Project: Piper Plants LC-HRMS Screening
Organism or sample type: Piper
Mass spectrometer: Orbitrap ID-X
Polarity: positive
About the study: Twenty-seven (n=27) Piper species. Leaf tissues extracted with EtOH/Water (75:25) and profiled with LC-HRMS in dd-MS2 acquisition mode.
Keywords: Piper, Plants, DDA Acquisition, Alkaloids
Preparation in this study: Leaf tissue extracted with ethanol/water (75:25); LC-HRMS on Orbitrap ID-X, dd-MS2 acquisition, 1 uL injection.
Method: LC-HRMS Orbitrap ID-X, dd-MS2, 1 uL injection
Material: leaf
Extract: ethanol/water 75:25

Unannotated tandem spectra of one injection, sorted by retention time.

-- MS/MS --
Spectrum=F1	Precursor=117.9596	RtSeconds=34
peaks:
94.9432 : 3
76.9327 : 8
72.9369 : 2
59.9300 : 4
59.0727 : 64
58.0649 : 100

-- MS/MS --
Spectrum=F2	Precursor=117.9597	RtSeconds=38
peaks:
94.9434 : 3
76.9328 : 7
59.9300 : 3
59.0728 : 63
58.0649 : 100

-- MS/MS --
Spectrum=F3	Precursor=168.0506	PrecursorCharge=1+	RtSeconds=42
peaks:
162.9940 : 3
158.0660 : 3
134.9989 : 9
130.9818 : 4
116.9879 : 4
116.9661 : 3
105.9630 : 5
103.9732 : 4
102.9700 : 17
98.9551 : 2
85.9628 : 23
84.9594 : 100
56.9646 : 34
55.9343 : 3

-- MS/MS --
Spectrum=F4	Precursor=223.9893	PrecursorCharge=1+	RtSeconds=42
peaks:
218.9837 : 28
200.9729 : 8
190.9885 : 100
172.9782 : 30
162.9936 : 95
154.9675 : 6
153.0093 : 14
144.9832 : 34
134.9987 : 95
126.9725 : 9
116.9881 : 70
98.9775 : 21
86.9925 : 4
68.9819 : 6

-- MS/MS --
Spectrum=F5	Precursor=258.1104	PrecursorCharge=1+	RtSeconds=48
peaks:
184.0737 : 9
124.9997 : 25
104.1068 : 100
86.0962 : 23
60.0806 : 10

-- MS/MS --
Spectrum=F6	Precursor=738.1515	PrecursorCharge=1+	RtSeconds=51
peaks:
324.0204 : 3
306.0087 : 11
294.0087 : 22
277.0056 : 4
275.9974 : 100
275.9618 : 4
275.9452 : 3
269.9875 : 2
257.9861 : 3
239.9755 : 3
233.9860 : 11
227.9754 : 5
215.9751 : 5
209.9648 : 4
203.9752 : 3
199.9801 : 3
197.9640 : 3
185.9638 : 4
173.9636 : 4

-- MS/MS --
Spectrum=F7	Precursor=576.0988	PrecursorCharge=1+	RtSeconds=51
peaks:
456.8230 : 2
306.0033 : 5
294.0037 : 35
277.0000 : 6
276.0277 : 2
275.9929 : 100
257.9828 : 3
239.9711 : 3
236.9035 : 2
233.9823 : 14
227.9715 : 5
215.9712 : 11
211.9542 : 2
209.9609 : 5
203.9713 : 4
199.9768 : 6
197.9610 : 6
185.9608 : 8
181.9649 : 3
174.9673 : 3
173.9610 : 11
169.9666 : 5

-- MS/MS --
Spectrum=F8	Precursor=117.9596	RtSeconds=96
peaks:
94.9434 : 3
76.9328 : 6
59.9301 : 3
59.0728 : 66
58.0650 : 100

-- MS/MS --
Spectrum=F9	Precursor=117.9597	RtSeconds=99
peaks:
94.9435 : 3
76.9329 : 6
59.9301 : 3
59.0729 : 66
58.0650 : 100

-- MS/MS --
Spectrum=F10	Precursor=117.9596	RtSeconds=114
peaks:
94.9434 : 3
76.9327 : 6
59.9301 : 3
59.0728 : 62
58.0649 : 100

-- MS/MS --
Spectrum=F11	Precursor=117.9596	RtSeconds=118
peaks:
94.9434 : 2
76.9328 : 6
59.9301 : 3
59.0728 : 61
58.0650 : 100

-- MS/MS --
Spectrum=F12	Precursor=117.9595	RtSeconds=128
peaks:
94.9433 : 2
76.9327 : 6
59.9300 : 3
59.0727 : 64
58.0649 : 100

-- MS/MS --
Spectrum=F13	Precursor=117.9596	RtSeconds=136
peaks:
94.9433 : 3
76.9328 : 6
59.9300 : 2
59.0728 : 62
58.0649 : 100

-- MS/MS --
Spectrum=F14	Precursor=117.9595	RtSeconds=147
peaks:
94.9432 : 2
76.9327 : 5
59.9300 : 3
59.0727 : 62
58.0649 : 100

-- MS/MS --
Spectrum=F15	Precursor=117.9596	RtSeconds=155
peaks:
94.9433 : 2
76.9327 : 6
59.9301 : 2
59.0728 : 62
58.0649 : 100

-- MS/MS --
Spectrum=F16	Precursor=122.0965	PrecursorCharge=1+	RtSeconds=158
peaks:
122.0962 : 12
105.0696 : 100
103.0539 : 21
95.0489 : 15
79.0540 : 43
78.9968 : 3
77.0383 : 4
62.9288 : 5

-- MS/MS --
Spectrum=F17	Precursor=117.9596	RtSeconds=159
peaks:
76.9332 : 2
59.0732 : 62
58.0653 : 100

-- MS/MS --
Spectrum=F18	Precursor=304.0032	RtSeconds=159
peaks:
208.8832 : 21
172.9736 : 12
172.0428 : 10
157.9658 : 9
153.9791 : 8
147.0440 : 100
144.9581 : 10
137.0593 : 7
130.9626 : 32
119.0491 : 22

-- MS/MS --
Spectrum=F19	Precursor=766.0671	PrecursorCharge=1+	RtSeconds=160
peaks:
392.9920 : 3
365.0093 : 2
296.0000 : 2
285.9931 : 19
278.9964 : 6
277.9880 : 6
275.9721 : 11
272.9848 : 20
260.9851 : 9
259.9769 : 19
245.9978 : 6
234.9694 : 2
233.9619 : 2
219.9823 : 6
218.9746 : 5
191.9865 : 4
189.9560 : 2
157.9662 : 5
147.0440 : 100
119.0490 : 5

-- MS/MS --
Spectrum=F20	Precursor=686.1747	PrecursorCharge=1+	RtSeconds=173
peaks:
493.1111 : 11
475.1033 : 11
469.1116 : 16
457.1019 : 12
451.1019 : 38
445.0927 : 14
439.1031 : 9
433.0917 : 40
427.0990 : 15
421.0909 : 12
415.0899 : 9
409.0919 : 29
403.0816 : 21
397.0916 : 46
391.0808 : 24
379.0812 : 100
355.0804 : 9
349.0704 : 41
337.0707 : 28
325.0706 : 44
307.0602 : 19
295.0601 : 21

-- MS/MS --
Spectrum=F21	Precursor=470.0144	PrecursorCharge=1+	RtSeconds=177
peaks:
359.3150 : 6
259.9772 : 11
219.9808 : 9
218.9747 : 9
216.7663 : 6
205.0883 : 5
191.9869 : 14
169.2113 : 6
162.9768 : 6
147.0439 : 100
119.0483 : 6
82.0990 : 5

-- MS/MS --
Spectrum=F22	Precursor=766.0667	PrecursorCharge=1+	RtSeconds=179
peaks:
611.2292 : 6
392.9891 : 14
374.9781 : 6
364.9995 : 8
286.9954 : 13
285.9929 : 9
278.9940 : 14
275.9718 : 6
273.9900 : 7
272.9839 : 17
261.9873 : 4
260.9840 : 67
259.9761 : 10
219.9816 : 4
209.7662 : 4
173.9612 : 6
148.0471 : 25
147.0439 : 100
119.0489 : 3
118.0436 : 3
116.9348 : 3
116.0361 : 3

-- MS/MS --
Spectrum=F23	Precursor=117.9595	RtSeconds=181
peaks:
94.9434 : 3
76.9327 : 5
59.0727 : 62
58.0649 : 100

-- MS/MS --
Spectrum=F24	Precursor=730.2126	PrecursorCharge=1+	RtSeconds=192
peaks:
560.1649 : 19
543.1374 : 31
411.1114 : 14
409.0968 : 12
408.1148 : 100
398.1303 : 35
391.0884 : 56
381.1035 : 53
301.0764 : 19
283.0651 : 32
273.0790 : 12
273.0438 : 12
271.0646 : 14
261.0800 : 43
259.0644 : 25
247.0640 : 15
245.0473 : 12
229.0906 : 16
163.0418 : 16
139.0408 : 28
137.0612 : 13
123.0458 : 32

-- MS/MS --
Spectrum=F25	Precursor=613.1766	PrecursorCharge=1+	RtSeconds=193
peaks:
391.0816 : 13
379.0819 : 23
363.0742 : 18
349.0714 : 14
345.0603 : 22
337.0727 : 19
327.0511 : 19
325.0711 : 20
313.0735 : 14
307.0603 : 14
301.0728 : 12
295.0614 : 17
291.0515 : 19
285.0404 : 25
273.0403 : 11
271.0607 : 12
261.0396 : 31
259.0604 : 15
217.0502 : 11
163.0393 : 26
137.0232 : 17
121.0284 : 100

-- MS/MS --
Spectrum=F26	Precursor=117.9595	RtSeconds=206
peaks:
94.9433 : 2
76.9327 : 5
59.9301 : 3
59.0728 : 63
58.0649 : 100

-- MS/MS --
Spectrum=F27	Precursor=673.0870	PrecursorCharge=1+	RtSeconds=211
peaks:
488.0180 : 8
481.0206 : 12
480.0132 : 17
476.0179 : 16
464.0179 : 9
463.0099 : 8
462.0028 : 100
452.0186 : 22
434.0089 : 12
433.0009 : 8
373.0007 : 17
367.9975 : 17
359.9922 : 18
355.9975 : 10
354.9896 : 22
346.9847 : 18
343.9973 : 50
342.9893 : 13
341.9822 : 14
331.9975 : 19
314.9949 : 23
257.0442 : 21

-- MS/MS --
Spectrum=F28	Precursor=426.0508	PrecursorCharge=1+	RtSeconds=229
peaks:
343.9975 : 44
334.0130 : 2
316.0026 : 7
314.9953 : 11
301.9870 : 2
297.9919 : 2
265.0034 : 9
264.1230 : 9
246.9928 : 100
241.9874 : 17
237.9563 : 9
223.9769 : 64
221.9606 : 3
217.9902 : 6
205.9677 : 3
194.9740 : 7
177.0547 : 12

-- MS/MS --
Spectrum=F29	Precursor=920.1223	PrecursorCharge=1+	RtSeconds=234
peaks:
599.0320 : 37
598.0240 : 30
581.0196 : 28
580.0129 : 47
492.0181 : 36
481.0252 : 36
480.0174 : 35
476.0223 : 28
474.0067 : 24
464.9961 : 36
463.0152 : 45
462.0073 : 100
461.0009 : 27
452.0228 : 43
446.0121 : 23
434.0122 : 24
373.0036 : 24
354.9925 : 34
344.0007 : 45
341.9847 : 44
271.0629 : 26
257.0461 : 25

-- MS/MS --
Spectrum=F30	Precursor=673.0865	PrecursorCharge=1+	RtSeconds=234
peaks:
481.0229 : 10
480.0140 : 18
476.0196 : 11
463.0088 : 13
462.0034 : 100
452.0214 : 21
434.0091 : 15
372.9985 : 22
367.9990 : 23
359.9923 : 11
355.9992 : 14
354.9902 : 26
353.9807 : 8
346.9838 : 11
343.9984 : 56
342.9871 : 15
341.9831 : 12
340.0034 : 9
337.9838 : 7
331.9975 : 15
314.9950 : 27
257.0440 : 26

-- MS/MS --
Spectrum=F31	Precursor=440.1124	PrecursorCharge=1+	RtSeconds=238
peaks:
333.0801 : 8
314.0830 : 12
281.0499 : 55
280.0782 : 11
278.1411 : 37
278.0629 : 16
263.0386 : 52
262.0677 : 22
252.0446 : 8
250.0663 : 9
250.0315 : 11
221.0284 : 7
196.0184 : 7
194.0403 : 7
189.1284 : 10
185.9623 : 10
177.0558 : 100
175.1124 : 13
149.0970 : 28
147.1178 : 8
145.0286 : 8
131.9510 : 7

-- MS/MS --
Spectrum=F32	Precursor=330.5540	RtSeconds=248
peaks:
267.1016 : 3
239.1069 : 2
227.0172 : 3
220.0087 : 3
214.0094 : 3
208.0096 : 3
206.0124 : 2
193.1060 : 2
192.1222 : 3
192.1018 : 100
192.0814 : 3
175.0753 : 26
158.9736 : 4
151.0749 : 8
144.9583 : 3
143.0489 : 18
137.0595 : 49
132.9579 : 9
90.9474 : 4
72.9368 : 3
69.0332 : 13
61.0283 : 3

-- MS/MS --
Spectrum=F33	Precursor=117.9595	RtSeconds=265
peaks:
94.9434 : 3
76.9327 : 6
59.9301 : 3
59.0727 : 63
58.0649 : 100

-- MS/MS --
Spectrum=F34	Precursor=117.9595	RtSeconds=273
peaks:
94.9433 : 2
76.9328 : 5
59.9301 : 2
59.0728 : 62
58.0649 : 100

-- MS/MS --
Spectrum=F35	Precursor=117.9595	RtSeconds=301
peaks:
94.9434 : 2
76.9327 : 5
59.9301 : 3
59.0728 : 62
58.0649 : 100

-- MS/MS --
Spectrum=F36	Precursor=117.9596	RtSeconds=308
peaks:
94.9434 : 3
76.9329 : 5
59.9301 : 3
59.0728 : 62
58.0650 : 100

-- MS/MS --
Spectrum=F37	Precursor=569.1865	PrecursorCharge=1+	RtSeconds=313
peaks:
449.1280 : 11
431.1168 : 5
419.1157 : 22
407.1156 : 11
401.1272 : 6
395.1155 : 13
383.1157 : 14
377.1046 : 12
365.1041 : 9
353.1041 : 23
313.0736 : 16
301.0734 : 19
289.0733 : 14
287.0929 : 6
277.0738 : 11
271.0630 : 11
259.0624 : 17
247.0624 : 16
235.0618 : 8
217.0519 : 8
205.0498 : 9
107.0496 : 100

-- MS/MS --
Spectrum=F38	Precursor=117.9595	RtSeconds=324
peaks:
94.9434 : 2
76.9327 : 5
59.9301 : 2
59.0728 : 62
58.0650 : 100

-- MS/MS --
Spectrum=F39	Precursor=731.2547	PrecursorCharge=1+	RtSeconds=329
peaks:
575.1982 : 19
557.1855 : 11
527.1778 : 24
409.0992 : 21
403.0861 : 11
391.0882 : 100
379.0878 : 46
373.0765 : 20
367.0871 : 10
363.0906 : 9
361.0769 : 28
349.0762 : 29
337.0760 : 62
325.0764 : 35
307.0657 : 34
295.0654 : 12
149.0983 : 43
131.0871 : 15
121.1029 : 93
107.0868 : 22
93.0710 : 95
91.0548 : 9

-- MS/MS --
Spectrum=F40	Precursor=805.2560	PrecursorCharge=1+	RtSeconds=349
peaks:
717.0704 : 5
389.1035 : 5
365.1105 : 5
353.1016 : 5
311.0939 : 5
273.0796 : 5
259.0601 : 8
249.0761 : 46
247.0614 : 5
235.0609 : 15
231.0655 : 6
219.0645 : 10
217.0497 : 18
207.0652 : 100
189.0548 : 5
175.0391 : 39
161.8719 : 4
147.0442 : 10
145.0648 : 12
133.0135 : 4
119.0485 : 6
107.0488 : 24

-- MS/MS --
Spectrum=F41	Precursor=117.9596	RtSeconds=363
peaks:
76.9327 : 4
59.9300 : 2
59.0728 : 63
58.0649 : 100

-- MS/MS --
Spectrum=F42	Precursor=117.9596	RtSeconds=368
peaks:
76.9327 : 4
59.0727 : 63
58.0649 : 100

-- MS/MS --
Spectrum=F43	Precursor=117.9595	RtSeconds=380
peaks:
76.9329 : 3
59.0728 : 65
58.0650 : 100

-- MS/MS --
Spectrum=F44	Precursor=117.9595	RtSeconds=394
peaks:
76.9332 : 3
59.0731 : 65
58.0653 : 100

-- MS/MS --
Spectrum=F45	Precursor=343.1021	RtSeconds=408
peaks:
230.0544 : 23
229.0475 : 2
215.0316 : 30
189.0521 : 100
177.0397 : 3
134.0210 : 8

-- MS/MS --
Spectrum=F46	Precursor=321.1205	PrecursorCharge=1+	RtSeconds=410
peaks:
208.0726 : 33
207.0651 : 4
193.0494 : 5
180.0779 : 100
177.0545 : 46
176.0458 : 13
175.0389 : 4
167.0701 : 11
165.0544 : 23
149.0596 : 2
148.0509 : 8
147.0439 : 7
146.0361 : 3
137.0595 : 5
119.0489 : 5
114.0547 : 2
91.0540 : 3

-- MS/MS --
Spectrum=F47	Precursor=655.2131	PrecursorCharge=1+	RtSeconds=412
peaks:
514.1740 : 6
429.1184 : 18
411.1093 : 17
385.1264 : 7
383.1130 : 41
355.1096 : 6
351.0865 : 100
342.1105 : 5
331.0136 : 5
325.1054 : 10
323.0916 : 10
286.0718 : 14
265.0865 : 7
263.0708 : 9
97.0270 : 4

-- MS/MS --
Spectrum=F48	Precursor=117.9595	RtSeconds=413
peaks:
76.9332 : 3
59.0731 : 64
58.0653 : 100

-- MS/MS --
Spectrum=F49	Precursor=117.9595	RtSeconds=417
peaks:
59.0728 : 61
58.0649 : 100

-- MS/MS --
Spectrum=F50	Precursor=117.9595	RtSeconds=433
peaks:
76.9327 : 3
59.0727 : 61
58.0649 : 100

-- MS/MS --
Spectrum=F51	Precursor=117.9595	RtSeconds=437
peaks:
76.9328 : 3
59.0728 : 62
58.0650 : 100

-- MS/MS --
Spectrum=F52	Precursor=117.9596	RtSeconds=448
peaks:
59.0728 : 64
58.0650 : 100

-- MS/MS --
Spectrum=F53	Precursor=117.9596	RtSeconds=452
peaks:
76.9327 : 3
59.0727 : 62
58.0649 : 100

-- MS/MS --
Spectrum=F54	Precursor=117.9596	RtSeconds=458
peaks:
76.9328 : 2
59.0728 : 63
58.0650 : 100

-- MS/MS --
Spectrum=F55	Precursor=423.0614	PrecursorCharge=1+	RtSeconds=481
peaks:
305.1664 : 3
305.1255 : 17
250.9997 : 4
223.0049 : 2
207.9828 : 2
192.0779 : 100
191.0701 : 19
177.0547 : 7
164.0831 : 89
161.0596 : 36
151.0754 : 25
149.0598 : 4
138.0674 : 4
114.0548 : 2

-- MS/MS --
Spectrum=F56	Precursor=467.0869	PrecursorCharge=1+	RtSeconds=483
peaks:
335.1364 : 8
222.0890 : 100
221.0812 : 2
207.0656 : 5
195.1003 : 2
194.0938 : 29
191.0703 : 17
181.0861 : 10
179.0704 : 12

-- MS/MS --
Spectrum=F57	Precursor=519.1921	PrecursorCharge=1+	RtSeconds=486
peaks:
492.9091 : 3
352.3003 : 4
266.0610 : 100
238.0296 : 28
220.0199 : 5
209.0808 : 5
191.9875 : 4
167.0698 : 6
130.0318 : 77

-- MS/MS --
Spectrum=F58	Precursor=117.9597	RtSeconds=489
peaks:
76.9328 : 3
59.0728 : 64
58.0649 : 100

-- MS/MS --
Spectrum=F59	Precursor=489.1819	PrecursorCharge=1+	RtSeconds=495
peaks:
266.0612 : 99
249.0318 : 6
238.0301 : 36
130.0318 : 100

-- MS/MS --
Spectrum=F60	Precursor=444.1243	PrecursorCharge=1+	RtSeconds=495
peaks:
433.2337 : 4
266.0615 : 22
238.0298 : 14
191.9875 : 4
137.0610 : 3
130.0320 : 100

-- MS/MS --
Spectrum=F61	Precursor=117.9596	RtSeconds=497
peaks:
76.9328 : 2
59.0728 : 67
58.0650 : 100

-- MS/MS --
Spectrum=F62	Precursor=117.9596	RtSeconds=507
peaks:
76.9328 : 3
59.0728 : 66
58.0650 : 100

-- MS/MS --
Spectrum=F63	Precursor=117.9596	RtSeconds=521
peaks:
76.9328 : 2
59.0727 : 65
58.0649 : 100
